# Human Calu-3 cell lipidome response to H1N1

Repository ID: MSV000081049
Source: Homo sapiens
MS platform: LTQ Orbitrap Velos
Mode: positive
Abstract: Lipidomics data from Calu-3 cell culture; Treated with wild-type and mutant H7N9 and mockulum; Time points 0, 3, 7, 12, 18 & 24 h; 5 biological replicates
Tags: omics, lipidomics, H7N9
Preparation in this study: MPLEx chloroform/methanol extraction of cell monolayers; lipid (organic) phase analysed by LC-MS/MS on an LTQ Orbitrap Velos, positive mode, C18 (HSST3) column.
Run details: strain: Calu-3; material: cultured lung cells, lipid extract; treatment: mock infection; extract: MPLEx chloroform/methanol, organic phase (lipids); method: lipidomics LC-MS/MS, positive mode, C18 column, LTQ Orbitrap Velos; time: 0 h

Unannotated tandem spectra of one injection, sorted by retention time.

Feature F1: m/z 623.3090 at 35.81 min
Peak m/z | 117.008 | 118.012 | 147.019 | 147.115 | 291.111 | 308.108 | 321.024 | 322.027 | 347.171 | 364.170 | 365.173 | 377.086 | 378.089 | 379.090 | 423.319 | 511.184 | 567.247 | 623.308
RA | 100 | 21 | 11 | 8 | 8 | 12 | 9 | 10 | 22 | 10 | 9 | 9 | 18 | 16 | 31 | 18 | 22 | 72

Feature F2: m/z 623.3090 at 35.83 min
Peak m/z | 403.172 | 423.378 | 459.355 | 510.300 | 511.277 | 565.254 | 566.317 | 567.308 | 593.328 | 605.335 | 623.316
RA | 6 | 11 | 3 | 8 | 8 | 3 | 17 | 100 | 7 | 8 | 46

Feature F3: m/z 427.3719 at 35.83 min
Peak m/z | 101.058 | 111.042 | 129.053 | 141.163 | 147.063 | 269.207 | 301.135 | 315.149 | 385.287
RA | 48 | 100 | 72 | 3 | 9 | 10 | 5 | 3 | 6

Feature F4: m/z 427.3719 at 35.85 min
Peak m/z | 111.087 | 128.999 | 251.167 | 269.125 | 287.161 | 367.267 | 409.259 | 410.297
RA | 3 | 13 | 3 | 100 | 21 | 4 | 10 | 4

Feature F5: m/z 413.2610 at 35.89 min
Peak m/z | 129.006 | 141.115 | 255.193 | 269.257 | 273.173 | 281.191 | 287.186 | 301.086 | 313.301 | 341.252 | 354.028 | 355.108 | 368.233 | 369.175 | 371.133 | 377.268 | 395.271 | 396.335
RA | 18 | 6 | 54 | 62 | 10 | 11 | 21 | 100 | 17 | 6 | 8 | 14 | 9 | 12 | 8 | 26 | 62 | 66

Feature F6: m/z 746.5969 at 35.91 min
Peak m/z | 183.990 | 339.388 | 522.344 | 547.433 | 605.586 | 631.759 | 661.456 | 686.287 | 710.452 | 728.401 | 729.432
RA | 100 | 3 | 5 | 15 | 18 | 5 | 4 | 4 | 4 | 12 | 16

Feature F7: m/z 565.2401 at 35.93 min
Peak m/z | 363.219 | 371.093 | 397.189 | 453.211 | 480.148 | 480.928 | 489.313 | 494.657 | 505.361 | 506.543 | 507.439 | 509.198 | 510.113 | 520.997 | 535.217 | 546.661 | 547.486 | 548.317
RA | 7 | 55 | 4 | 6 | 8 | 4 | 4 | 6 | 18 | 6 | 7 | 100 | 5 | 7 | 13 | 12 | 36 | 23

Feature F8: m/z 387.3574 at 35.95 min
Peak m/z | 85.095 | 193.175 | 203.129 | 205.169 | 207.142 | 219.127 | 221.138 | 233.166 | 243.228 | 247.231 | 259.215 | 261.228 | 275.203 | 287.227 | 301.303 | 327.091 | 331.108 | 369.320
RA | 5 | 8 | 6 | 5 | 11 | 11 | 9 | 23 | 5 | 7 | 8 | 16 | 13 | 27 | 7 | 7 | 10 | 100

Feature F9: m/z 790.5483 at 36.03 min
Peak m/z | 184.025 | 605.632 | 607.336 | 649.522 | 692.625 | 705.986 | 730.567 | 731.650 | 732.454 | 754.514 | 756.599 | 772.477 | 773.626
RA | 14 | 100 | 6 | 6 | 4 | 3 | 5 | 19 | 3 | 4 | 5 | 17 | 14

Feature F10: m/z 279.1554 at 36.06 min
Peak m/z | 149.060 | 167.080 | 175.187 | 205.068 | 219.004 | 222.127 | 222.980 | 233.273 | 236.076 | 243.228 | 251.195 | 261.209 | 262.153
RA | 32 | 35 | 4 | 100 | 9 | 3 | 6 | 11 | 3 | 8 | 4 | 61 | 3

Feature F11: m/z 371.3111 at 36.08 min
Peak m/z | 129.008 | 147.057 | 195.042 | 241.131 | 259.157 | 295.072 | 311.071 | 328.958 | 329.985 | 353.249 | 354.206 | 355.088
RA | 23 | 18 | 6 | 29 | 100 | 5 | 6 | 35 | 3 | 16 | 4 | 66

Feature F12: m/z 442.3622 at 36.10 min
Peak m/z | 211.787 | 269.273 | 284.194 | 302.285 | 313.159 | 339.197 | 340.211 | 357.070 | 367.260 | 369.223 | 382.309 | 385.240 | 397.284 | 399.470 | 400.262 | 407.184 | 424.244 | 425.251
RA | 10 | 10 | 12 | 17 | 11 | 9 | 10 | 12 | 15 | 9 | 76 | 12 | 19 | 15 | 14 | 15 | 49 | 100

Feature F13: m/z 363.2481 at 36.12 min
Peak m/z | 148.985 | 245.805 | 247.028 | 265.095 | 303.007 | 305.110 | 327.119 | 345.229 | 346.219
RA | 19 | 3 | 100 | 17 | 5 | 3 | 5 | 27 | 10

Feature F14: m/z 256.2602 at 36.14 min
Peak m/z | 88.098 | 142.104 | 156.180 | 171.135 | 179.050 | 181.154 | 196.143 | 210.170 | 214.045 | 215.202 | 220.110 | 221.176 | 223.097 | 238.276 | 239.245
RA | 4 | 6 | 3 | 4 | 3 | 3 | 11 | 9 | 16 | 5 | 8 | 7 | 3 | 100 | 34

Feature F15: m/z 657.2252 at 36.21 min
Peak m/z | 196.877 | 204.044 | 274.083 | 292.061 | 366.151 | 453.215 | 454.185 | 485.186 | 537.640 | 572.037 | 583.215 | 596.827 | 597.950 | 599.192 | 612.907 | 621.210 | 639.166 | 640.353
RA | 6 | 21 | 85 | 100 | 37 | 11 | 52 | 13 | 14 | 8 | 7 | 6 | 5 | 16 | 13 | 5 | 28 | 6

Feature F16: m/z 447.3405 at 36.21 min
Peak m/z | 117.009 | 142.989 | 145.842 | 147.019 | 149.021 | 161.034 | 193.013 | 197.215 | 245.090 | 259.011 | 269.097 | 335.039 | 335.865 | 358.892 | 361.096 | 391.102 | 407.782 | 420.317
RA | 36 | 16 | 14 | 17 | 78 | 31 | 12 | 15 | 17 | 66 | 14 | 55 | 13 | 30 | 15 | 100 | 70 | 25

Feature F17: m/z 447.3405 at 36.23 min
Peak m/z | 141.057 | 289.139 | 307.152 | 313.221 | 326.906 | 335.162 | 342.022 | 373.324 | 387.064 | 389.192 | 391.116 | 403.090 | 404.888 | 411.111 | 420.286 | 429.412 | 430.284 | 431.284
RA | 48 | 28 | 13 | 6 | 6 | 26 | 6 | 6 | 17 | 12 | 100 | 6 | 16 | 7 | 7 | 45 | 13 | 38

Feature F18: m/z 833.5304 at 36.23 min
Peak m/z | 124.999 | 131.981 | 172.891 | 184.070 | 185.074 | 197.768 | 211.033 | 219.171 | 224.902 | 332.078 | 395.219 | 440.489 | 493.211 | 515.063 | 615.900 | 625.943 | 704.657 | 746.471
RA | 7 | 5 | 4 | 100 | 15 | 4 | 5 | 21 | 5 | 5 | 4 | 5 | 5 | 5 | 5 | 5 | 5 | 13

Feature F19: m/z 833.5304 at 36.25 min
Peak m/z | 183.977 | 355.141 | 443.162 | 592.280 | 626.666 | 648.503 | 658.543 | 703.482 | 704.297 | 714.556 | 728.914 | 746.541 | 748.242 | 749.189 | 770.527 | 815.869 | 816.581 | 818.134
RA | 12 | 19 | 12 | 25 | 10 | 35 | 21 | 11 | 17 | 10 | 9 | 90 | 36 | 8 | 100 | 14 | 10 | 12

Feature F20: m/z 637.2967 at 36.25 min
Peak m/z | 184.070 | 337.019 | 393.081 | 469.109 | 525.172 | 581.234 | 637.295
RA | 11 | 11 | 21 | 7 | 47 | 100 | 10

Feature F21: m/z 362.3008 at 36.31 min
Peak m/z | 147.118 | 151.076 | 167.099 | 177.174 | 187.142 | 201.176 | 203.158 | 207.099 | 217.166 | 229.118 | 233.012 | 261.035 | 271.110 | 285.243 | 295.192 | 313.184 | 344.334 | 345.226
RA | 4 | 4 | 5 | 4 | 6 | 3 | 4 | 5 | 4 | 8 | 4 | 3 | 9 | 8 | 26 | 33 | 9 | 100

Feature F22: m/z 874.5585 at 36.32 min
Peak m/z | 97.865 | 120.130 | 132.985 | 145.073 | 184.070 | 223.742 | 277.195 | 281.011 | 303.907 | 336.062 | 337.066 | 342.965 | 432.818 | 516.479 | 684.395 | 780.313 | 787.431 | 847.821
RA | 6 | 6 | 15 | 6 | 76 | 5 | 5 | 7 | 6 | 100 | 21 | 6 | 5 | 5 | 5 | 6 | 11 | 5

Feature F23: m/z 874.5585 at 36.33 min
Peak m/z | 184.063 | 336.024 | 337.028 | 408.172 | 590.145 | 689.716 | 706.703 | 787.637 | 789.924 | 827.667 | 831.550 | 838.660 | 844.560 | 856.546 | 857.689 | 865.102 | 866.018 | 868.795
RA | 6 | 13 | 6 | 4 | 4 | 67 | 3 | 9 | 3 | 3 | 7 | 6 | 4 | 17 | 6 | 100 | 28 | 4

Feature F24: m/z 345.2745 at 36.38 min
Peak m/z | 163.144 | 177.157 | 197.103 | 203.171 | 215.059 | 231.094 | 247.172 | 249.202 | 261.068 | 263.092 | 271.213 | 275.306 | 285.268 | 289.168 | 295.229 | 313.221 | 327.359 | 328.273
RA | 5 | 5 | 3 | 5 | 5 | 5 | 5 | 4 | 12 | 8 | 18 | 6 | 12 | 4 | 35 | 100 | 10 | 4

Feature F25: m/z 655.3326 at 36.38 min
Peak m/z | 117.008 | 118.012 | 189.028 | 211.049 | 241.059 | 245.090 | 246.094 | 353.183 | 354.186 | 355.189 | 384.196 | 385.198 | 391.102 | 392.105 | 393.108 | 448.166 | 449.169 | 655.332
RA | 100 | 23 | 36 | 20 | 23 | 45 | 36 | 27 | 46 | 40 | 24 | 23 | 19 | 35 | 28 | 57 | 56 | 43

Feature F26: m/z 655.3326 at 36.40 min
Peak m/z | 353.193 | 354.234 | 355.285 | 384.212 | 385.256 | 391.155 | 392.119 | 393.132 | 402.273 | 403.202 | 419.263 | 447.207 | 448.195 | 449.209 | 599.331 | 637.439 | 638.418
RA | 3 | 5 | 5 | 3 | 4 | 12 | 20 | 19 | 3 | 4 | 3 | 35 | 98 | 100 | 7 | 4 | 5

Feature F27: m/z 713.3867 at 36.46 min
Peak m/z | 220.193 | 410.443 | 449.279 | 507.367 | 576.446 | 587.251 | 593.768 | 615.571 | 627.959 | 653.333 | 654.460 | 655.458 | 669.168 | 671.865 | 694.634 | 695.462 | 696.486 | 703.834
RA | 7 | 8 | 8 | 7 | 8 | 7 | 13 | 18 | 21 | 32 | 13 | 100 | 13 | 9 | 8 | 31 | 41 | 10

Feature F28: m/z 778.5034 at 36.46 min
Peak m/z | 152.004 | 184.071 | 185.076 | 219.171 | 241.154 | 342.139 | 370.169 | 413.914 | 560.301 | 588.334 | 595.443 | 596.597 | 774.376
RA | 12 | 100 | 3 | 12 | 7 | 18 | 31 | 3 | 27 | 7 | 4 | 3 | 3

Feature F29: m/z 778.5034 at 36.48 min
Peak m/z | 184.058 | 262.321 | 342.220 | 353.030 | 370.192 | 392.276 | 560.396 | 588.424 | 634.528 | 637.489 | 693.314 | 714.115 | 718.697 | 719.462 | 720.452 | 742.476 | 760.579 | 761.449
RA | 21 | 7 | 19 | 7 | 41 | 7 | 100 | 38 | 8 | 11 | 28 | 9 | 10 | 16 | 9 | 9 | 34 | 13

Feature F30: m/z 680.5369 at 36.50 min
Peak m/z | 262.221 | 442.456 | 488.674 | 500.479 | 502.556 | 518.516 | 662.510 | 663.557
RA | 65 | 4 | 5 | 100 | 15 | 43 | 4 | 8

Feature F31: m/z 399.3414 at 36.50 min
Peak m/z | 98.983 | 101.058 | 101.095 | 111.043 | 124.998 | 129.053 | 143.008 | 199.070 | 243.095 | 299.157 | 353.313 | 381.309
RA | 7 | 13 | 10 | 23 | 3 | 23 | 13 | 100 | 3 | 29 | 3 | 6

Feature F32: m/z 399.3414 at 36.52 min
Peak m/z | 129.083 | 199.084 | 255.147 | 273.205 | 299.142 | 339.218 | 381.326
RA | 6 | 16 | 29 | 7 | 100 | 5 | 46

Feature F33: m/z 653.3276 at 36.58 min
Peak m/z | 117.009 | 147.019 | 189.028 | 211.049 | 241.059 | 245.090 | 259.010 | 297.121 | 323.173 | 353.183 | 361.092 | 369.178 | 383.193 | 391.102 | 401.204 | 417.153 | 447.163 | 653.328
RA | 46 | 10 | 17 | 11 | 17 | 41 | 7 | 8 | 21 | 64 | 15 | 7 | 35 | 54 | 18 | 22 | 100 | 52

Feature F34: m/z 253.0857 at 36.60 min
Peak m/z | 95.084 | 108.925 | 109.100 | 116.966 | 123.115 | 126.935 | 132.961 | 137.130 | 150.953 | 168.981 | 192.999 | 195.033 | 196.167 | 211.027 | 211.142 | 229.920 | 235.162 | 239.915
RA | 12 | 77 | 8 | 42 | 7 | 12 | 24 | 5 | 17 | 100 | 17 | 40 | 6 | 7 | 6 | 36 | 8 | 9

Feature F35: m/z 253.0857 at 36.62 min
Peak m/z | 123.123 | 125.153 | 127.016 | 133.114 | 151.046 | 169.069 | 175.019 | 177.012 | 193.077 | 195.001 | 196.112 | 197.173 | 207.210 | 211.019 | 217.212 | 235.138
RA | 3 | 4 | 4 | 3 | 3 | 6 | 5 | 6 | 41 | 100 | 6 | 8 | 14 | 66 | 13 | 89

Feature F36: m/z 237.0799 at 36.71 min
Peak m/z | 116.967 | 134.977 | 152.987 | 195.033 | 237.080
RA | 100 | 11 | 3 | 90 | 4

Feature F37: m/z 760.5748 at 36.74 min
Peak m/z | 183.995 | 281.081 | 431.051 | 504.106 | 505.122 | 547.377 | 575.606 | 675.446 | 700.362 | 701.365 | 725.525 | 742.523 | 743.468
RA | 100 | 5 | 4 | 7 | 11 | 5 | 10 | 9 | 4 | 7 | 3 | 40 | 17

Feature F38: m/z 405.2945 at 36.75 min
Peak m/z | 95.085 | 97.075 | 100.084 | 109.099 | 149.021 | 201.165 | 224.065 | 229.917 | 323.171 | 365.896 | 374.655 | 387.253 | 402.301
RA | 5 | 4 | 3 | 5 | 100 | 6 | 4 | 5 | 4 | 4 | 3 | 12 | 3

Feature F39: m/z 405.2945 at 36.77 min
Peak m/z | 113.146 | 127.160 | 141.182 | 149.047 | 247.159 | 261.045 | 265.031 | 275.160 | 279.210 | 289.247 | 293.243 | 307.229 | 345.308 | 347.278 | 363.017 | 369.328 | 387.240 | 388.201
RA | 16 | 19 | 18 | 33 | 61 | 52 | 8 | 49 | 14 | 25 | 16 | 7 | 43 | 7 | 5 | 7 | 100 | 6

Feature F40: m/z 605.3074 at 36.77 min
Peak m/z | 95.084 | 109.100 | 149.034 | 161.094 | 207.054 | 213.064 | 225.064 | 233.105 | 251.116 | 269.126 | 279.110 | 281.126 | 315.086 | 333.097 | 335.172 | 337.188 | 399.143 | 605.306
RA | 4 | 3 | 6 | 12 | 3 | 8 | 44 | 2 | 5 | 49 | 25 | 8 | 7 | 4 | 13 | 16 | 71 | 100

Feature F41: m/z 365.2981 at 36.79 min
Peak m/z | 95.084 | 109.099 | 115.917 | 137.130 | 141.085 | 185.040 | 215.859 | 262.209 | 305.160 | 313.097 | 341.667 | 356.383 | 365.298
RA | 1 | 1 | 1 | 1 | 1 | 1 | 1 | 1 | 1 | 1 | 1 | 1 | 100

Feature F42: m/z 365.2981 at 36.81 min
Peak m/z | 155.149 | 185.072 | 197.142 | 203.101 | 247.171 | 267.227 | 279.347 | 299.231 | 305.245 | 306.927 | 309.326 | 315.346 | 319.296 | 323.239 | 329.312 | 347.305 | 348.255 | 357.387
RA | 7 | 7 | 8 | 6 | 7 | 7 | 8 | 6 | 19 | 10 | 13 | 9 | 8 | 8 | 10 | 100 | 20 | 8

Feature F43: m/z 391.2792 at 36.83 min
Peak m/z | 71.099 | 113.057 | 148.945 | 166.935 | 260.965 | 279.095
RA | 5 | 28 | 81 | 15 | 26 | 100

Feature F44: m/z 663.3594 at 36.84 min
Peak m/z | 184.070 | 185.074 | 399.143 | 495.258 | 527.293 | 551.320 | 605.306 | 607.383
RA | 71 | 8 | 6 | 28 | 6 | 17 | 100 | 7

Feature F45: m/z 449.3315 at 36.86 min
Peak m/z | 92.936 | 102.007 | 109.075 | 163.008 | 168.114 | 172.888 | 205.962 | 295.209 | 371.190 | 372.452 | 389.296 | 407.292 | 409.780 | 432.289
RA | 9 | 9 | 17 | 13 | 9 | 9 | 11 | 10 | 21 | 13 | 37 | 100 | 38 | 24

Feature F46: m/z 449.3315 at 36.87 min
Peak m/z | 109.151 | 243.068 | 255.161 | 336.388 | 364.922 | 367.001 | 370.345 | 371.202 | 389.263 | 391.237 | 392.056 | 393.069 | 407.278 | 413.356 | 417.296 | 422.168 | 431.405 | 432.313
RA | 11 | 10 | 8 | 8 | 6 | 7 | 10 | 12 | 55 | 35 | 10 | 16 | 13 | 12 | 19 | 7 | 100 | 47

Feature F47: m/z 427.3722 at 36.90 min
Peak m/z | 101.058 | 111.043 | 129.053 | 139.033 | 147.062 | 157.032 | 175.043 | 234.117 | 295.142 | 309.259 | 311.275 | 329.286 | 367.301 | 385.311 | 386.317
RA | 67 | 100 | 49 | 4 | 5 | 8 | 48 | 3 | 3 | 6 | 8 | 11 | 13 | 69 | 4

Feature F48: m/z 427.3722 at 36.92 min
Peak m/z | 129.080 | 269.169 | 287.178 | 367.335 | 368.362 | 409.374 | 410.358
RA | 13 | 100 | 31 | 10 | 3 | 10 | 4

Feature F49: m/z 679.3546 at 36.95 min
Peak m/z | 126.074 | 128.951 | 133.084 | 165.089 | 184.071 | 289.291 | 291.228 | 311.107 | 397.671 | 621.299
RA | 6 | 9 | 14 | 7 | 100 | 8 | 10 | 6 | 6 | 14

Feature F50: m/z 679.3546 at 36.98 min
Peak m/z | 184.061 | 334.889 | 339.896 | 380.283 | 396.461 | 581.278 | 590.539 | 594.212 | 604.718 | 619.258 | 621.249 | 622.104 | 623.240 | 635.402 | 643.597 | 661.479 | 662.492 | 670.703
RA | 8 | 6 | 9 | 6 | 7 | 8 | 6 | 12 | 8 | 28 | 86 | 10 | 7 | 11 | 11 | 70 | 100 | 10

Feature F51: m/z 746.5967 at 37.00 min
Peak m/z | 184.030 | 547.524 | 561.621 | 605.582 | 660.872 | 683.248 | 686.631 | 687.587 | 702.373 | 728.515 | 729.570
RA | 100 | 10 | 3 | 20 | 5 | 3 | 4 | 3 | 6 | 16 | 15

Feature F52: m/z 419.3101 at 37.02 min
Peak m/z | 127.048 | 149.007 | 167.033 | 221.164 | 265.210 | 275.065 | 293.179 | 297.170 | 309.164 | 335.046 | 355.357 | 377.176 | 383.273 | 385.256 | 401.292 | 402.261
RA | 36 | 13 | 6 | 5 | 6 | 100 | 58 | 4 | 4 | 3 | 4 | 4 | 5 | 3 | 25 | 12

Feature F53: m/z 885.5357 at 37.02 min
Peak m/z | 115.887 | 127.148 | 137.854 | 184.070 | 185.073 | 185.910 | 238.905 | 267.207 | 285.216 | 289.155 | 341.243 | 341.300 | 370.723 | 459.184 | 625.506 | 701.744 | 726.944 | 798.498
RA | 5 | 6 | 5 | 100 | 13 | 7 | 5 | 9 | 8 | 6 | 23 | 20 | 5 | 5 | 11 | 5 | 5 | 11

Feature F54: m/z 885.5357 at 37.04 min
Peak m/z | 267.147 | 285.233 | 341.300 | 603.286 | 611.604 | 625.526 | 798.453 | 800.573 | 826.445 | 829.400 | 841.351 | 850.391 | 855.397 | 867.585 | 878.850
RA | 8 | 5 | 13 | 4 | 3 | 100 | 9 | 8 | 4 | 5 | 5 | 3 | 3 | 17 | 5

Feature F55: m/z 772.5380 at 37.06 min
Peak m/z | 177.098 | 183.968 | 328.245 | 354.156 | 466.317 | 506.360 | 532.274 | 550.367 | 553.288 | 577.050 | 589.689 | 684.063 | 711.970 | 712.772 | 713.607 | 753.840 | 754.573 | 755.658
RA | 4 | 67 | 5 | 5 | 4 | 4 | 5 | 4 | 4 | 5 | 5 | 8 | 16 | 4 | 11 | 6 | 100 | 15

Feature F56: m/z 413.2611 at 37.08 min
Peak m/z | 129.079 | 239.188 | 255.130 | 269.196 | 273.262 | 287.256 | 301.173 | 313.134 | 329.168 | 352.714 | 353.398 | 355.196 | 369.407 | 371.041 | 395.268 | 396.219 | 404.048 | 413.260
RA | 11 | 4 | 15 | 19 | 6 | 10 | 29 | 5 | 3 | 3 | 5 | 6 | 7 | 3 | 27 | 23 | 3 | 100

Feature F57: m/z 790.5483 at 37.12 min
Peak m/z | 184.025 | 487.457 | 590.376 | 591.382 | 604.687 | 605.669 | 644.939 | 649.495 | 666.253 | 692.672 | 705.546 | 718.333 | 731.465 | 732.483 | 770.740 | 772.522 | 773.494 | 775.537
RA | 7 | 4 | 5 | 13 | 8 | 100 | 7 | 4 | 7 | 9 | 6 | 4 | 64 | 3 | 4 | 25 | 6 | 4

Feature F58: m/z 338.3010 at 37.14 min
Peak m/z | 92.024 | 95.084 | 97.100 | 105.034 | 109.100 | 114.089 | 121.098 | 123.116 | 149.131 | 194.011 | 194.193 | 229.920 | 256.258 | 269.152 | 280.256 | 303.299 | 321.310
RA | 30 | 51 | 73 | 34 | 74 | 42 | 34 | 59 | 45 | 36 | 30 | 60 | 50 | 30 | 28 | 100 | 94

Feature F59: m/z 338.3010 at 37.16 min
Peak m/z | 179.173 | 271.245 | 289.287 | 303.343 | 320.215 | 321.229
RA | 3 | 6 | 10 | 6 | 12 | 100

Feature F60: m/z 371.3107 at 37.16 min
Peak m/z | 111.042 | 116.966 | 129.053 | 195.033 | 268.946 | 310.992 | 329.002 | 353.039
RA | 6 | 14 | 6 | 100 | 7 | 9 | 10 | 4

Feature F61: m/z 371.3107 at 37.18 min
Peak m/z | 111.014 | 129.023 | 146.980 | 194.953 | 241.076 | 259.159 | 294.957 | 311.094 | 329.019 | 330.039 | 353.205 | 354.947
RA | 4 | 26 | 25 | 7 | 28 | 100 | 4 | 4 | 30 | 4 | 12 | 33

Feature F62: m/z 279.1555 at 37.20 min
Peak m/z | 123.162 | 149.043 | 167.110 | 205.055 | 218.030 | 223.068 | 233.288 | 235.228 | 237.157 | 243.184 | 261.233 | 262.109
RA | 4 | 26 | 16 | 100 | 6 | 8 | 4 | 4 | 5 | 9 | 39 | 7

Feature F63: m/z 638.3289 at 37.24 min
Peak m/z | 133.084 | 184.072 | 311.290 | 337.019 | 339.318 | 393.078 | 394.085 | 470.113 | 525.170 | 526.175 | 581.232 | 582.237 | 621.300
RA | 4 | 4 | 4 | 4 | 6 | 10 | 9 | 4 | 10 | 33 | 16 | 100 | 17

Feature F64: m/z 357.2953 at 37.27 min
Peak m/z | 115.037 | 227.922 | 265.940 | 267.964 | 287.003 | 296.291 | 316.854 | 317.856 | 326.848 | 357.295
RA | 40 | 12 | 3 | 31 | 10 | 3 | 100 | 5 | 22 | 9

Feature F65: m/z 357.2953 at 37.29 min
Peak m/z | 114.993 | 132.949 | 227.131 | 245.115 | 269.121 | 283.127 | 296.201 | 297.087 | 313.126 | 339.214 | 340.155
RA | 37 | 29 | 19 | 100 | 3 | 5 | 4 | 9 | 5 | 28 | 8

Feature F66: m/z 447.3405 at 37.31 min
Peak m/z | 140.050 | 149.021 | 159.847 | 219.101 | 258.848 | 313.259 | 322.959 | 334.053 | 335.040 | 338.160 | 356.899 | 358.893 | 379.458 | 391.104 | 407.783 | 426.837 | 440.297
RA | 16 | 78 | 14 | 18 | 17 | 60 | 17 | 18 | 25 | 17 | 18 | 36 | 16 | 45 | 100 | 15 | 17

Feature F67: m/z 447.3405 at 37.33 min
Peak m/z | 99.136 | 134.840 | 141.104 | 289.164 | 307.213 | 313.333 | 327.080 | 343.122 | 349.209 | 361.777 | 387.178 | 389.265 | 391.155 | 392.346 | 403.255 | 429.306 | 430.478 | 431.121
RA | 11 | 9 | 41 | 100 | 23 | 55 | 24 | 27 | 9 | 9 | 32 | 11 | 80 | 20 | 18 | 51 | 37 | 47

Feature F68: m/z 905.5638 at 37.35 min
Peak m/z | 503.294 | 643.585 | 645.619 | 746.275 | 751.616 | 819.038 | 820.421 | 821.193 | 833.753 | 843.921 | 845.662 | 846.655 | 849.516 | 851.361 | 869.784 | 887.168 | 887.782 | 888.598
RA | 38 | 17 | 83 | 21 | 18 | 48 | 67 | 23 | 20 | 16 | 23 | 22 | 28 | 16 | 18 | 16 | 24 | 100

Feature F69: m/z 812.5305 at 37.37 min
Peak m/z | 184.047 | 207.923 | 427.111 | 454.264 | 528.297 | 559.447 | 578.260 | 594.354 | 605.634 | 627.578 | 689.539 | 714.578 | 725.521 | 728.027 | 753.550 | 754.850 | 794.585 | 795.652
RA | 22 | 71 | 6 | 11 | 7 | 8 | 7 | 9 | 78 | 100 | 10 | 54 | 99 | 11 | 17 | 6 | 49 | 14

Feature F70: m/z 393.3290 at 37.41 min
Peak m/z | 114.139 | 148.900 | 150.096 | 151.008 | 155.047 | 167.103 | 235.080 | 261.323 | 262.217 | 263.130 | 277.186 | 279.249 | 280.213 | 281.167 | 333.180 | 349.300 | 375.285 | 376.281
RA | 8 | 37 | 32 | 23 | 20 | 12 | 7 | 13 | 20 | 9 | 7 | 7 | 38 | 72 | 18 | 8 | 100 | 26

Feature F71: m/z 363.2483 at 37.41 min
Peak m/z | 95.084 | 106.884 | 108.886 | 109.099 | 149.021 | 180.021 | 198.172 | 223.935 | 227.053 | 251.043 | 303.364 | 304.027 | 322.847 | 345.222 | 345.294 | 353.183
RA | 12 | 8 | 5 | 10 | 100 | 7 | 7 | 9 | 7 | 9 | 7 | 8 | 27 | 6 | 7 | 7

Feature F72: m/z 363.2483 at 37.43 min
Peak m/z | 99.112 | 148.979 | 195.209 | 247.090 | 265.188 | 302.989 | 345.333 | 346.320 | 355.223
RA | 28 | 16 | 4 | 100 | 23 | 9 | 17 | 5 | 4

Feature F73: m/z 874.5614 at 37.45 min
Peak m/z | 590.328 | 592.378 | 595.121 | 611.575 | 618.458 | 689.754 | 757.818 | 763.580 | 779.805 | 786.522 | 787.475 | 789.552 | 814.360 | 815.535 | 852.029 | 856.698 | 857.564 | 865.484
RA | 32 | 8 | 7 | 8 | 7 | 100 | 6 | 7 | 6 | 12 | 49 | 16 | 8 | 22 | 13 | 24 | 7 | 9

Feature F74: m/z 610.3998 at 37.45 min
Peak m/z | 149.043 | 184.070 | 221.081 | 239.091 | 281.046 | 285.005 | 299.057 | 355.065 | 400.979 | 415.030 | 425.392 | 489.046
RA | 9 | 12 | 20 | 8 | 12 | 11 | 13 | 100 | 7 | 10 | 4 | 3
